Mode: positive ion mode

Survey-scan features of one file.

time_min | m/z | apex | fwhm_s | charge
6.51 | 135.080 | 3.5e4 | 11 | -
6.54 | 356.191 | 2.6e5 | 7 | -
6.54 | 370.107 | 2.4e5 | 7 | -
6.54 | 437.202 | 2.1e5 | 7 | -
6.54 | 432.280 | 1.9e5 | 7 | -
6.54 | 700.281 | 1.1e5 | 9 | -
6.54 | 202.122 | 8.3e4 | 7 | -
6.54 | 391.196 | 6.5e4 | 7 | -
6.54 | 120.081 | 6.1e4 | 9 | -
6.54 | 475.213 | 4.3e4 | 18 | -
6.54 | 550.243 | 4.3e4 | 11 | -
6.54 | 211.169 | 3.8e4 | 21 | -
6.54 | 111.044 | 3.2e4 | 56 | -
6.57 | 456.171 | 4.4e5 | 7 | -
6.57 | 166.086 | 3.9e5 | 9 | -
6.57 | 614.801 | 3.6e5 | 7 | 2
6.57 | 533.775 | 3.6e5 | 7 | -
6.57 | 340.160 | 2.8e5 | 7 | -
6.57 | 625.792 | 2.3e5 | 5 | -
6.57 | 296.105 | 2.2e5 | 9 | -
6.57 | 178.089 | 2.1e5 | 7 | -
6.57 | 210.076 | 1.8e5 | 7 | -
6.57 | 218.102 | 1.5e5 | 7 | -
6.57 | 619.208 | 1.1e5 | 7 | -
6.57 | 548.780 | 1.0e5 | 7 | -
6.57 | 487.166 | 9.1e4 | 9 | -
6.57 | 422.852 | 9.0e4 | 5 | -
6.57 | 1066.544 | 8.2e4 | 9 | 1
6.57 | 248.113 | 5.2e4 | 13 | -
6.57 | 200.092 | 4.9e4 | 7 | -
6.57 | 172.097 | 3.9e4 | 12 | -
6.57 | 453.250 | 3.7e4 | 9 | -
6.57 | 229.180 | 3.6e4 | 16 | -
6.60 | 420.223 | 3.9e5 | 9 | 1
6.60 | 652.281 | 3.4e5 | 7 | 1
6.60 | 635.255 | 1.3e5 | 7 | -
6.60 | 316.121 | 5.5e4 | 11 | -
6.60 | 582.276 | 4.5e4 | 14 | -
6.63 | 282.097 | 3.0e5 | 7 | -
6.63 | 479.202 | 2.3e5 | 7 | -
6.63 | 387.129 | 1.7e5 | 9 | -
6.63 | 258.170 | 1.6e5 | 9 | -
6.63 | 369.118 | 1.4e5 | 5 | -
6.63 | 192.069 | 1.1e5 | 7 | -
6.63 | 207.065 | 9.3e4 | 7 | -
6.63 | 503.223 | 9.2e4 | 5 | 1
6.63 | 240.159 | 7.5e4 | 11 | -
6.63 | 489.196 | 4.2e4 | 10 | -
6.63 | 223.133 | 4.1e4 | 14 | -
6.63 | 495.243 | 3.6e4 | 12 | -
6.63 | 235.169 | 3.6e4 | 59 | -
6.66 | 417.175 | 4.3e5 | 7 | -
6.66 | 285.133 | 3.4e5 | 7 | -
6.66 | 295.175 | 2.8e5 | 7 | -
6.66 | 375.184 | 2.5e5 | 5 | 2
6.66 | 495.234 | 2.4e5 | 5 | -
6.66 | 179.183 | 1.9e5 | 16 | 2
6.66 | 279.170 | 1.3e5 | 7 | -
6.66 | 255.122 | 1.0e5 | 7 | -
6.66 | 170.670 | 7.7e4 | 14 | -
6.66 | 448.181 | 7.3e4 | 8 | -
6.66 | 586.270 | 5.8e4 | 12 | -
6.66 | 125.096 | 5.7e4 | 11 | -
6.66 | 134.987 | 5.6e4 | 64 | -
6.66 | 728.298 | 4.7e4 | 9 | -
6.66 | 203.164 | 4.7e4 | 9 | -
6.66 | 132.011 | 4.6e4 | 8 | -
6.66 | 147.031 | 3.8e4 | 58 | -
6.66 | 236.092 | 3.7e4 | 61 | -
6.66 | 237.091 | 3.6e4 | 14 | -
6.66 | 124.015 | 3.5e4 | 56 | -
6.69 | 492.186 | 4.6e5 | 7 | 1
6.69 | 411.113 | 2.9e5 | 8 | -
6.69 | 752.422 | 1.5e5 | 7 | -
6.69 | 409.243 | 1.5e5 | 9 | -
6.69 | 642.277 | 1.3e5 | 7 | -
6.69 | 335.124 | 1.1e5 | 7 | -
6.69 | 1208.571 | 1.0e5 | 7 | -
6.69 | 969.410 | 9.2e4 | 12 | -
6.69 | 185.063 | 9.0e4 | 8 | -
6.69 | 366.176 | 8.8e4 | 8 | -
6.69 | 365.217 | 8.4e4 | 10 | -
6.69 | 491.212 | 7.4e4 | 7 | -
6.69 | 187.096 | 4.8e4 | 18 | -
6.69 | 218.081 | 4.1e4 | 50 | -
6.69 | 169.122 | 3.7e4 | 62 | -
6.69 | 188.860 | 3.4e4 | 36 | -
6.69 | 132.003 | 3.4e4 | 55 | -
6.69 | 282.021 | 3.2e4 | 39 | -
6.72 | 437.202 | 4.3e5 | 7 | -
6.72 | 153.127 | 3.5e5 | 7 | -
6.72 | 158.003 | 3.4e5 | 67 | -
6.72 | 412.218 | 2.8e5 | 8 | 1
6.72 | 265.164 | 2.4e5 | 8 | -
6.72 | 357.118 | 2.1e5 | 7 | -
6.72 | 476.306 | 1.9e5 | 7 | -
6.72 | 454.228 | 1.7e5 | 7 | -
6.72 | 598.271 | 1.4e5 | 7 | -
6.72 | 760.302 | 1.3e5 | 7 | -
6.72 | 362.144 | 1.3e5 | 18 | -
6.72 | 454.128 | 1.0e5 | 7 | 1
6.72 | 155.107 | 9.7e4 | 12 | -
6.72 | 173.117 | 8.9e4 | 10 | -
6.72 | 393.103 | 8.8e4 | 7 | -
6.72 | 352.196 | 8.5e4 | 9 | -
6.72 | 401.181 | 7.9e4 | 7 | -
6.72 | 1118.724 | 7.2e4 | 54 | 1
6.72 | 394.207 | 6.4e4 | 7 | -
6.72 | 427.217 | 6.2e4 | 7 | -
6.72 | 480.169 | 5.4e4 | 7 | -
6.72 | 231.050 | 4.0e4 | 18 | -
6.72 | 171.034 | 3.6e4 | 45 | -
6.72 | 187.126 | 3.2e4 | 12 | -
6.75 | 482.259 | 3.9e5 | 9 | 1
6.75 | 679.187 | 2.9e5 | 7 | 1
6.75 | 243.122 | 2.6e5 | 7 | -
6.75 | 858.267 | 2.1e5 | 7 | 1
6.75 | 841.240 | 2.1e5 | 8 | 1
6.75 | 225.112 | 1.9e5 | 7 | -
6.75 | 177.034 | 1.9e5 | 69 | 1
6.75 | 326.181 | 1.2e5 | 11 | -
6.75 | 384.223 | 1.2e5 | 12 | -
6.75 | 207.101 | 1.1e5 | 7 | -
6.75 | 309.154 | 9.9e4 | 9 | -
6.75 | 730.292 | 6.5e4 | 12 | -
6.75 | 202.093 | 5.2e4 | 8 | -
6.75 | 285.170 | 4.2e4 | 22 | -
6.78 | 147.044 | 3.5e5 | 7 | -
6.78 | 230.053 | 2.9e5 | 9 | -
6.78 | 387.128 | 2.3e5 | 7 | -
6.78 | 348.274 | 2.2e5 | 7 | 1
6.78 | 227.164 | 2.2e5 | 24 | -
6.78 | 447.222 | 2.1e5 | 7 | -
6.78 | 455.248 | 1.9e5 | 5 | -
6.78 | 163.039 | 1.9e5 | 9 | -
6.78 | 725.347 | 1.5e5 | 7 | 2
6.78 | 356.134 | 1.4e5 | 7 | -
6.78 | 465.233 | 1.4e5 | 7 | -
6.78 | 410.202 | 1.1e5 | 7 | -
6.78 | 472.275 | 1.0e5 | 9 | -
6.78 | 205.143 | 9.2e4 | 12 | -
6.78 | 556.239 | 9.1e4 | 7 | -
6.78 | 290.232 | 8.8e4 | 13 | -
6.78 | 262.201 | 5.6e4 | 15 | -
6.78 | 420.180 | 4.7e4 | 18 | -
6.78 | 153.091 | 4.7e4 | 24 | -
6.78 | 540.612 | 4.4e4 | 61 | -
6.78 | 367.196 | 4.1e4 | 12 | -
6.78 | 197.081 | 3.8e4 | 14 | -
6.80 | 643.312 | 4.5e5 | 7 | 2
6.80 | 631.312 | 3.6e5 | 7 | -
6.80 | 788.443 | 2.1e5 | 7 | -
6.80 | 340.196 | 1.5e5 | 11 | -
6.80 | 830.454 | 1.3e5 | 11 | 1
6.80 | 652.318 | 1.2e5 | 11 | 2
6.80 | 970.394 | 1.2e5 | 7 | 1
6.80 | 161.117 | 1.1e5 | 11 | -
6.80 | 834.407 | 3.7e4 | 46 | -
6.80 | 438.136 | 3.3e4 | 11 | -
6.80 | 241.143 | 3.0e4 | 29 | -
6.83 | 296.270 | 4.4e5 | 7 | -
6.83 | 430.255 | 4.2e5 | 7 | 1
6.83 | 772.448 | 3.3e5 | 9 | 1
6.83 | 140.125 | 2.8e5 | 7 | -
6.83 | 623.315 | 2.7e5 | 7 | -
6.83 | 151.112 | 2.3e5 | 7 | -
6.83 | 386.174 | 2.3e5 | 7 | -
6.83 | 146.165 | 2.0e5 | 6 | -
6.83 | 404.228 | 1.7e5 | 7 | -
6.83 | 977.516 | 1.0e5 | 11 | -
6.83 | 1228.597 | 9.4e4 | 7 | -
6.83 | 359.170 | 7.5e4 | 9 | -
6.83 | 492.244 | 6.6e4 | 11 | -
6.83 | 457.206 | 5.5e4 | 9 | -
6.83 | 101.060 | 3.5e4 | 19 | -
6.83 | 137.096 | 3.1e4 | 24 | -
6.83 | 352.160 | 3.0e4 | 13 | -
6.87 | 333.191 | 4.7e5 | 8 | -
6.87 | 487.166 | 3.9e5 | 8 | 1
6.87 | 315.180 | 3.6e5 | 10 | -
6.87 | 350.217 | 3.2e5 | 8 | -
6.87 | 646.798 | 3.2e5 | 8 | 2
6.87 | 810.917 | 2.9e5 | 66 | 1
6.87 | 473.754 | 2.7e5 | 8 | 2
6.87 | 1108.555 | 2.4e5 | 8 | 1
6.87 | 670.789 | 2.2e5 | 6 | -
6.87 | 569.786 | 2.2e5 | 8 | 2
6.87 | 436.856 | 2.1e5 | 6 | -
6.87 | 259.081 | 2.0e5 | 8 | -
6.87 | 107.085 | 1.7e5 | 8 | -
6.87 | 258.170 | 1.3e5 | 11 | -
6.87 | 241.071 | 1.2e5 | 8 | -
6.87 | 424.254 | 1.2e5 | 8 | -
6.87 | 520.333 | 1.2e5 | 6 | -
6.87 | 296.197 | 1.2e5 | 8 | -
6.87 | 297.170 | 1.1e5 | 8 | -
6.87 | 115.039 | 1.1e5 | 8 | -
6.87 | 165.127 | 8.0e4 | 6 | -
6.87 | 137.132 | 7.6e4 | 9 | -
6.87 | 279.159 | 7.6e4 | 36 | -
